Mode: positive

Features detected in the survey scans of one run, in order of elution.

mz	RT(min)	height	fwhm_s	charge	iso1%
112.957	0.09	1.4e1	11	-	-
241.890	0.14	1.6e1	5	-	-
107.958	0.20	1.3e1	4	-	-
117.937	0.25	3.4e1	30	-	-
186.957	0.25	3.7e1	11	-	-
114.972	0.27	1.5e1	5	-	-
258.894	0.28	2.0e1	3	-	-
117.934	0.29	3.6e1	5	-	-
113.965	0.30	6.0e1	25	-	-
130.968	0.30	5.5e1	18	-	-
107.950	0.31	1.2e1	6	-	-
112.960	0.33	1.5e1	8	-	-
159.966	0.33	1.5e1	4	-	-
241.890	0.36	2.1e1	10	-	-
139.975	0.36	1.8e1	4	-	-
118.946	0.38	2.1e1	2	-	-
128.953	0.40	5.3e1	24	-	-
107.953	0.40	1.2e1	4	-	-
258.889	0.41	1.2e1	4	-	-
186.957	0.43	3.5e1	7	-	-
142.966	0.46	1.7e1	10	-	-
163.098	0.46	1.2e1	5	-	-
107.951	0.47	1.5e1	8	-	-
195.908	0.52	1.2e1	4	-	-
130.967	0.55	5.7e1	12	-	-
112.958	0.55	1.6e1	9	-	-
145.932	0.57	3.8e1	9	-	-
135.945	0.57	2.1e1	19	-	-
159.969	0.57	1.5e1	5	-	-
143.960	0.58	3.4e1	11	-	-
241.886	0.58	1.8e1	6	-	-
186.958	0.60	2.3e1	4	-	-
118.944	0.60	1.9e1	10	-	-
107.955	0.62	1.6e1	6	-	-
258.887	0.63	1.6e1	4	-	-
135.951	0.64	2.0e1	5	-	-
146.167	0.68	7.0e1	2	-	-
610.892	0.70	5.0e1	3	-	-
130.017	0.70	2.7e1	4	-	-
153.032	0.70	2.2e1	3	-	-
711.791	0.70	1.9e1	3	-	-
153.954	0.70	1.3e1	3	-	-
412.921	0.71	7.3e1	3	-	-
269.951	0.71	7.3e1	4	-	-
215.915	0.71	6.9e1	3	-	-
411.923	0.71	6.4e1	3	-	-
612.889	0.71	6.0e1	3	-	-
100.025	0.71	5.6e1	4	-	-
296.942	0.71	5.5e1	4	-	-
557.852	0.71	4.5e1	3	-	-
263.934	0.71	4.4e1	2	-	-
498.910	0.71	4.2e1	4	-	-
611.877	0.71	4.1e1	4	-	-
497.916	0.71	4.1e1	3	-	-
272.946	0.71	3.9e1	4	-	-
105.004	0.71	3.9e1	3	-	-
232.924	0.71	3.9e1	3	-	-
115.990	0.71	3.8e1	3	-	-
116.989	0.71	3.4e1	5	-	-
484.851	0.71	2.9e1	4	-	-
869.821	0.71	2.7e1	4	-	-
753.854	0.71	2.3e1	2	-	-
476.779	0.71	2.0e1	4	-	-
726.852	0.71	1.9e1	4	-	-
399.834	0.71	1.9e1	4	-	-
709.776	0.71	1.6e1	3	-	-
256.942	0.72	6.7e1	4	-	-
555.853	0.72	6.3e1	4	-	-
525.900	0.72	6.1e1	4	-	-
614.873	0.72	5.1e1	2	-	-
222.909	0.72	3.8e1	4	-	-
530.855	0.72	3.7e1	3	-	-
675.818	0.72	3.6e1	3	-	-
123.041	0.72	3.4e1	4	-	-
298.941	0.72	3.4e1	4	-	-
585.887	0.72	2.6e1	3	-	-
186.957	0.72	2.5e1	4	-	-
110.310	0.72	2.3e1	3	-	-
170.068	0.72	2.3e1	3	-	-
151.952	0.72	2.0e1	4	-	-
798.794	0.72	1.5e1	3	-	-
874.809	0.72	1.3e1	4	-	-
355.933	0.72	1.3e1	3	-	-
527.879	0.73	6.6e1	4	-	-
301.897	0.73	5.1e1	4	-	-
558.840	0.73	4.6e1	3	-	-
117.946	0.73	3.9e1	4	-	-
1306.343	0.79	7.3e1	2	-	-
969.502	0.79	6.3e1	3	-	-
1004.499	0.79	5.4e1	3	-	-
133.063	0.84	3.9e1	4	-	-
116.036	0.84	2.6e1	2	-	-
120.062	0.85	5.5e1	4	-	-
521.918	0.85	2.1e1	3	-	-
149.064	0.86	6.2e1	3	-	-
177.060	0.86	4.5e1	3	-	-
131.055	0.86	3.9e1	3	-	-
560.183	0.86	2.4e1	4	-	-
524.838	0.87	1.3e1	3	-	-
117.075	0.92	6.1e1	2	-	-
157.045	0.92	3.6e1	3	-	-
149.060	0.92	2.7e1	4	-	-
1408.429	0.93	6.6e1	3	-	-
667.191	0.94	6.3e1	3	-	-
109.028	0.94	6.0e1	4	-	-
441.104	0.94	5.4e1	3	-	-
696.716	0.94	5.3e1	3	-	-
189.040	0.94	4.4e1	4	-	-
157.015	0.94	2.8e1	4	-	-
1038.827	0.94	2.4e1	3	-	-
279.048	0.95	6.9e1	4	-	-
900.195	0.95	5.8e1	3	-	-
136.063	0.95	5.4e1	3	-	-
713.195	0.95	5.3e1	3	-	-
364.069	0.95	5.1e1	3	-	-
115.038	0.95	4.5e1	4	-	-
1080.267	0.95	4.0e1	3	-	-
381.551	0.95	3.9e1	3	-	-
204.084	0.95	3.6e1	4	-	-
225.018	0.95	1.4e1	4	-	-
558.079	0.96	5.7e1	4	-	-
414.051	0.96	4.0e1	3	-	-
448.168	0.96	3.7e1	3	-	-
741.160	0.96	3.2e1	2	-	-
776.107	0.96	6.4e1	5	-	-
837.126	0.96	6.2e1	7	-	-
836.125	0.96	4.5e1	6	-	-
1543.340	0.96	3.3e1	2	-	-
577.115	0.96	3.2e1	6	-	-
797.135	0.97	6.6e1	4	-	-
247.042	0.97	5.0e1	4	-	-
322.086	0.97	4.1e1	5	-	-
1239.177	0.97	2.9e1	4	-	-
106.049	0.97	1.4e1	3	-	-
805.183	0.98	3.8e1	6	-	-
777.125	0.98	3.5e1	4	-	-
461.202	0.98	3.4e1	3	-	-
519.004	0.99	4.3e1	3	-	-
157.009	0.99	2.5e1	7	-	-
838.130	0.99	2.1e1	5	-	-
463.066	1.00	2.9e1	5	-	-
174.893	1.00	2.1e1	6	-	-
681.120	1.00	1.4e1	3	-	-
247.046	1.01	4.4e1	5	-	-
275.989	1.02	5.5e1	10	-	-
185.008	1.02	4.5e1	5	-	-
397.046	1.02	3.1e1	8	-	-
306.010	1.02	2.5e1	5	-	-
501.035	1.02	2.3e1	3	-	-
129.021	1.02	1.4e1	4	-	-
321.964	1.02	1.2e1	3	-	-
630.943	1.04	1.4e1	4	-	-
495.016	1.05	4.3e1	9	-	-
494.009	1.05	2.3e1	6	-	-
333.969	1.05	1.4e1	4	-	-
435.014	1.05	1.3e1	7	-	-
518.009	1.06	1.3e1	3	-	-
569.926	1.07	1.5e1	4	-	-
113.962	1.08	1.9e1	6	-	-
157.013	1.09	2.6e1	5	-	-
451.045	1.09	1.5e1	4	-	-
205.953	1.10	3.7e1	5	-	-
128.954	1.10	2.1e1	6	-	-
314.970	1.10	1.6e1	3	-	-
259.956	1.12	1.2e1	4	-	-
113.967	1.13	2.3e1	11	-	-
159.949	1.13	1.3e1	3	-	-
189.038	1.14	2.1e1	9	-	-
133.059	1.14	1.2e1	2	-	-
127.035	1.15	2.3e1	4	-	-
116.066	1.15	1.2e1	3	-	-
275.987	1.16	3.0e1	3	-	-
143.957	1.16	1.2e1	5	-	-
363.003	1.17	2.5e1	7	-	-
139.038	1.18	2.3e1	6	-	-
495.014	1.18	1.7e1	6	-	-
138.055	1.18	1.3e1	9	-	-
277.115	1.19	3.3e1	2	-	-
325.039	1.19	1.9e1	5	-	-
114.969	1.19	1.3e1	8	-	-
260.963	1.20	1.3e1	5	-	-
130.051	1.22	4.4e1	9	-	-
275.997	1.23	3.0e1	4	-	-
141.960	1.23	4.9e1	17	-	-
141.012	1.23	1.2e1	5	-	-
116.070	1.24	1.4e1	6	-	-
466.002	1.24	1.1e1	5	-	-
365.110	1.25	2.5e1	4	-	-
396.039	1.26	3.0e1	7	-	-
152.059	1.27	3.9e1	6	-	-
460.207	1.28	2.5e1	4	-	-
189.040	1.30	2.6e1	9	-	-
101.024	1.30	1.6e1	10	-	-
386.026	1.31	3.0e1	2	-	-
129.020	1.31	2.1e1	6	-	-
136.062	1.32	4.4e1	4	-	-
117.939	1.32	1.3e1	4	-	-
124.040	1.33	3.8e1	3	-	-
152.055	1.33	2.9e1	5	-	-
113.022	1.33	2.5e1	5	-	-
189.043	1.34	3.1e1	7	-	-
130.048	1.34	3.0e1	9	-	-
128.953	1.34	3.1e1	10	-	-
112.959	1.34	1.2e1	4	-	-
114.972	1.35	1.5e1	6	-	-
130.965	1.38	2.7e1	6	-	-
158.962	1.39	3.9e1	14	-	-
143.959	1.40	2.0e1	7	-	-
269.968	1.40	1.5e1	5	-	-
373.963	1.40	1.2e1	5	-	-
104.055	1.42	3.4e1	5	-	-
115.040	1.43	1.7e1	8	-	-
275.992	1.44	1.4e1	3	-	-
186.964	1.44	1.4e1	6	-	-
431.954	1.45	1.6e1	4	-	-
123.008	1.45	1.3e1	2	-	-
141.018	1.46	5.7e1	8	-	-
329.935	1.46	3.0e1	3	-	-
464.995	1.46	1.8e1	4	-	-
141.961	1.47	4.1e1	7	-	-
461.978	1.47	3.9e1	6	-	-
125.024	1.48	6.1e1	7	-	-
148.061	1.48	2.6e1	10	-	-
143.034	1.49	6.6e1	7	-	-
405.983	1.49	6.6e1	3	-	-
113.024	1.49	6.3e1	6	-	-
452.984	1.49	3.6e1	5	-	-
322.095	1.51	1.4e1	4	-	-
694.922	1.51	1.2e1	4	-	-
365.100	1.51	1.1e1	3	-	-
157.015	1.52	5.4e1	5	-	-
347.951	1.52	1.3e1	4	-	-
147.075	1.52	1.3e1	4	-	-
111.009	1.53	4.9e1	7	-	-
440.982	1.54	6.1e1	6	-	-
114.076	1.54	1.2e1	6	-	-
215.018	1.55	3.5e1	7	-	-
175.023	1.55	2.3e1	6	-	-
147.030	1.56	2.7e1	8	-	-
453.002	1.56	2.4e1	4	-	-
263.013	1.56	1.3e1	6	-	-
201.957	1.57	4.2e1	5	-	-
248.031	1.57	2.8e1	3	-	-
115.037	1.57	1.2e1	5	-	-
229.153	1.58	4.2e1	5	-	-
242.976	1.61	1.2e1	5	-	-
157.013	1.61	2.0e1	3	-	-
188.094	1.63	1.3e1	5	-	-
143.960	1.64	2.7e1	10	-	-
104.110	1.65	1.5e1	3	-	-
228.966	1.67	5.5e1	6	-	-
130.051	1.67	4.7e1	7	-	-
228.970	1.68	6.4e1	4	-	-
153.043	1.68	1.6e1	4	-	-
211.968	1.69	2.2e1	6	-	-
115.042	1.69	1.3e1	3	-	-
141.958	1.72	5.9e1	4	-	-
186.963	1.72	2.4e1	3	-	-
201.953	1.72	1.2e1	4	-	-
128.949	1.74	3.2e1	4	-	-
170.082	1.74	3.2e1	7	-	-
143.962	1.74	2.2e1	6	-	-
160.112	1.76	1.2e1	3	-	-
182.084	1.77	4.1e1	5	-	-
113.965	1.77	3.5e1	20	-	-
121.065	1.78	4.4e1	4	-	-
613.168	1.78	2.9e1	5	-	-
169.015	1.78	1.6e1	7	-	-
696.074	1.79	5.7e1	3	-	-
409.081	1.79	2.5e1	4	-	-
290.568	1.79	2.2e1	3	-	-
323.583	1.79	1.9e1	4	-	-
349.049	1.79	1.7e1	2	-	-
229.154	1.82	6.0e1	12	-	-
115.039	1.83	1.2e1	5	-	-
143.959	1.84	1.7e1	3	-	-
114.969	1.84	1.2e1	5	-	-
361.000	1.86	1.7e1	8	-	-
166.058	1.87	6.6e1	3	-	-
666.075	1.87	5.8e1	5	-	-
119.050	1.87	4.3e1	3	-	-
148.051	1.87	2.2e1	2	-	-
298.573	1.87	2.1e1	4	-	-
213.122	1.87	1.2e1	4	-	-
152.057	1.88	5.3e1	3	-	-
290.977	1.88	4.1e1	3	-	-
538.129	1.88	3.7e1	5	-	-
219.135	1.88	3.5e1	4	-	-
485.125	1.88	3.3e1	4	-	-
269.566	1.88	1.4e1	3	-	-
189.959	1.89	5.0e1	5	-	-
213.982	1.89	4.9e1	2	-	-
159.030	1.89	1.8e1	6	-	-
113.966	1.89	5.1e1	13	-	-
241.160	1.90	3.4e1	7	-	-
205.031	1.91	2.7e1	6	-	-
169.012	1.93	4.4e1	5	-	-
233.147	1.93	2.5e1	3	-	-
133.108	1.95	5.2e1	4	-	-
270.110	1.98	4.8e1	3	-	-
145.936	1.99	2.0e1	4	-	-
186.958	2.00	2.7e1	8	-	-
128.953	2.00	4.3e1	23	-	-
385.263	2.03	1.3e1	3	-	-
284.100	2.04	5.8e1	3	-	-
116.072	2.04	2.5e1	4	-	-
348.070	2.04	1.5e1	5	-	-
112.961	2.07	1.6e1	7	-	-
322.092	2.11	1.8e1	6	-	-
143.962	2.11	1.5e1	4	-	-
184.064	2.11	3.1e1	5	-	-
128.952	2.12	5.1e1	5	-	-
241.155	2.12	2.5e1	5	-	-
186.960	2.16	2.8e1	5	-	-
123.046	2.16	1.5e1	4	-	-
385.026	2.16	1.2e1	3	-	-
268.109	2.18	1.6e1	4	-	-
143.035	2.18	1.2e1	7	-	-
114.970	2.18	1.1e1	7	-	-
117.939	2.20	1.9e1	7	-	-
166.087	2.22	1.3e1	6	-	-
141.960	2.22	7.1e1	58	-	-
150.055	2.22	2.8e1	3	-	-
112.957	2.22	1.4e1	5	-	-
111.018	2.23	2.4e1	11	-	-
151.097	2.27	1.6e1	5	-	-
114.973	2.28	1.7e1	4	-	-
538.123	2.30	6.9e1	3	-	-
130.967	2.31	6.2e1	23	-	-
115.964	2.31	1.8e1	3	-	-
189.124	2.32	5.6e1	3	-	-
215.140	2.35	1.6e1	5	-	-
182.972	2.35	1.4e1	5	-	-
179.052	2.36	2.0e1	3	-	-
166.082	2.36	1.8e1	4	-	-
111.020	2.37	2.7e1	9	-	-
202.948	2.37	1.3e1	4	-	-
217.155	2.38	4.6e1	3	-	-
114.972	2.38	2.0e1	22	-	-
179.047	2.40	2.7e1	3	-	-
121.083	2.42	2.0e1	4	-	-
111.981	2.43	1.5e1	3	-	-
215.136	2.44	1.7e1	6	-	-
186.956	2.44	3.3e1	6	-	-
143.958	2.44	1.6e1	16	-	-
112.956	2.46	1.5e1	8	-	-
115.971	2.46	1.4e1	8	-	-
434.165	2.49	2.3e1	3	-	-
100.508	2.49	1.6e1	7	-	-
247.966	2.53	4.7e1	3	-	-
149.059	2.55	6.2e1	4	-	-
131.048	2.55	5.6e1	4	-	-
103.055	2.55	2.9e1	4	-	-
107.054	2.55	1.4e1	3	-	-
137.061	2.59	4.3e1	3	-	-
311.122	2.60	3.9e1	2	-	-
434.163	2.60	3.4e1	6	-	-
143.958	2.61	1.9e1	8	-	-
130.966	2.62	5.6e1	5	-	-
186.955	2.62	3.8e1	6	-	-
384.115	2.64	6.8e1	3	-	-
169.048	2.64	2.3e1	3	-	-
370.000	2.65	7.2e1	3	-	-
249.128	2.65	2.3e1	4	-	-
112.959	2.65	1.7e1	4	-	-
115.964	2.65	1.4e1	5	-	-
171.067	2.66	2.6e1	3	-	-
217.110	2.67	1.9e1	4	-	-
145.929	2.68	1.5e1	5	-	-
441.149	2.70	3.7e1	3	-	-
404.151	2.71	5.0e1	5	-	-
117.934	2.72	1.7e1	4	-	-
115.961	2.74	1.6e1	4	-	-
158.080	2.77	1.8e1	6	-	-
274.169	2.77	1.8e1	3	-	-
243.130	2.77	1.6e1	4	-	-
159.028	2.78	4.5e1	3	-	-
308.092	2.78	3.5e1	3	-	-
322.205	2.79	1.8e1	3	-	-
111.985	2.79	1.2e1	5	-	-
184.981	2.80	1.8e1	4	-	-
143.962	2.80	1.4e1	5	-	-
156.068	2.82	1.3e1	3	-	-
159.960	2.82	1.3e1	4	-	-
115.964	2.83	1.8e1	6	-	-
132.103	2.84	2.4e1	4	-	-
184.979	2.86	1.5e1	9	-	-
141.960	2.88	5.7e1	45	-	-
111.982	2.90	1.5e1	7	-	-
130.967	2.91	7.0e1	60	-	-
186.957	2.91	4.3e1	8	-	-
363.164	2.91	4.2e1	3	-	-
143.967	2.92	1.2e1	3	-	-
112.967	2.93	1.2e1	4	-	-
135.102	2.94	3.9e1	4	-	-
159.964	2.95	1.3e1	3	-	-
111.980	2.96	1.5e1	2	-	-
169.985	2.97	1.2e1	4	-	-
111.019	3.03	3.1e1	37	-	-
171.992	3.03	1.3e1	3	-	-
